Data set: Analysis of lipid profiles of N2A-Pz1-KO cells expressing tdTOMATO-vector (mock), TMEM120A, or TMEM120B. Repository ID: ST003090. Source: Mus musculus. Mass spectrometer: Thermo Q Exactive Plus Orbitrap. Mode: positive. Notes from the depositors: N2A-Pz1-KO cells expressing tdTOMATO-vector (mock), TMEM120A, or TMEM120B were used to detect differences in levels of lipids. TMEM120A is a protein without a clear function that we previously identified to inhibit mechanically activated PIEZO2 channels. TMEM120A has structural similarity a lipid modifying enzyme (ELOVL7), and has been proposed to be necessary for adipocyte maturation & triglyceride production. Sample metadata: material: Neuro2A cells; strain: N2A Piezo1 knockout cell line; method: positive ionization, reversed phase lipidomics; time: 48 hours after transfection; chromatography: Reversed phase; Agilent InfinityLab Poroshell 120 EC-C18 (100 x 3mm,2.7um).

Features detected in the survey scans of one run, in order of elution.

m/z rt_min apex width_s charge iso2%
852.682 14.70 7.1e5 21 1 -
635.616 14.70 3.9e5 11 - -
406.280 14.70 3.6e5 94 - -
742.619 14.70 3.6e5 12 - -
676.587 14.70 3.5e5 15 - -
985.589 14.70 3.0e5 7 - -
379.252 14.70 2.8e5 115 - -
559.554 14.70 2.6e5 7 - -
619.585 14.70 2.1e5 5 - -
703.574 14.70 2.0e5 5 - -
822.673 14.71 1.5e6 13 - -
596.561 14.71 1.4e6 15 1 -
969.594 14.71 9.1e5 11 - -
1390.975 14.71 6.4e5 16 1 -
826.632 14.71 5.0e5 20 1 -
981.278 14.71 3.8e5 11 - -
960.895 14.71 3.0e5 12 1 -
562.519 14.71 2.3e5 9 - -
1364.958 14.71 2.0e5 12 - -
646.577 14.73 1.2e6 11 1 -
790.668 14.73 6.8e5 13 1 -
988.794 14.73 3.9e5 11 - -
762.589 14.73 3.8e5 7 - -
567.534 14.73 2.8e5 11 - -
532.545 14.73 2.5e5 7 - -
731.560 14.73 2.1e5 7 - -
475.414 14.74 1.6e6 11 1 -
639.591 14.74 1.5e6 15 - -
866.660 14.74 1.5e6 13 1 -
820.670 14.74 1.1e6 13 1 -
604.602 14.74 1.0e6 11 1 -
841.715 14.74 9.5e5 13 1 -
892.678 14.74 9.1e5 25 1 -
553.459 14.74 8.2e5 11 - -
657.602 14.74 5.5e5 11 - -
419.352 14.74 4.5e5 11 - -
531.477 14.74 4.5e5 8 - -
723.734 14.74 3.9e5 10 - -
1014.809 14.74 3.6e5 11 - -
594.509 14.74 3.0e5 8 - -
935.883 14.74 3.0e5 9 - -
563.587 14.74 2.7e5 11 - -
639.695 14.75 1.1e6 11 1 -
642.604 14.75 1.0e6 5 - -
1416.990 14.75 8.1e5 17 1 -
823.677 14.75 7.7e5 11 1 -
653.591 14.75 6.6e5 12 - -
873.703 14.75 6.5e5 11 - -
709.718 14.75 4.9e5 11 - -
980.277 14.75 4.8e5 13 - -
982.275 14.75 4.5e5 11 1 -
618.582 14.75 4.0e5 12 - -
1373.948 14.75 2.8e5 13 1 -
758.723 14.75 2.6e5 9 - -
610.660 14.75 2.2e5 7 - -
816.684 14.77 9.6e5 11 - -
577.537 14.77 7.7e5 13 - -
918.694 14.77 5.0e5 12 - -
744.707 14.77 4.0e5 15 - -
644.595 14.77 4.0e5 9 - -
1040.776 14.77 2.2e5 5 - -
670.610 14.78 9.3e5 10 - -
698.665 14.78 3.9e5 13 - -
768.629 14.78 3.3e5 11 1 -
832.644 14.78 2.8e5 9 - -
636.592 14.78 2.5e5 11 - -
619.527 14.79 1.6e6 11 1 -
597.545 14.79 8.0e5 11 - -
684.650 14.79 7.3e5 15 1 -
584.561 14.79 3.6e5 17 - -
848.690 14.79 3.6e5 9 - -
554.462 14.79 3.3e5 10 - -
647.561 14.79 3.2e5 8 - -
1399.963 14.79 2.9e5 20 1 -
226.180 14.79 2.3e5 4 - -
652.587 14.81 1.4e6 14 - -
828.648 14.81 1.2e6 15 1 -
758.650 14.81 9.0e5 11 1 -
314.277 14.81 8.1e5 12 - -
735.733 14.81 7.7e5 11 1 -
749.749 14.81 7.6e5 12 - -
669.543 14.81 7.2e5 11 1 -
714.624 14.81 5.5e5 15 1 -
1443.006 14.81 5.4e5 18 1 -
817.687 14.81 5.0e5 14 - -
622.577 14.81 4.7e5 16 1 -
642.639 14.81 4.5e5 12 1 -
629.550 14.81 4.2e5 19 - -
854.699 14.81 4.1e5 14 1 -
388.342 14.81 2.2e5 107 - -
604.566 14.81 2.1e5 7 - -
536.957 14.81 2.0e5 7 - -
643.595 14.82 5.6e5 11 - -
705.600 14.82 4.8e5 9 1 -
1054.296 14.82 3.3e5 11 1 -
919.697 14.82 3.2e5 11 - -
876.646 14.82 2.3e5 8 - -
878.699 14.82 2.1e5 7 - -
670.634 14.82 1.8e5 8 - -
623.560 14.84 1.0e6 9 - -
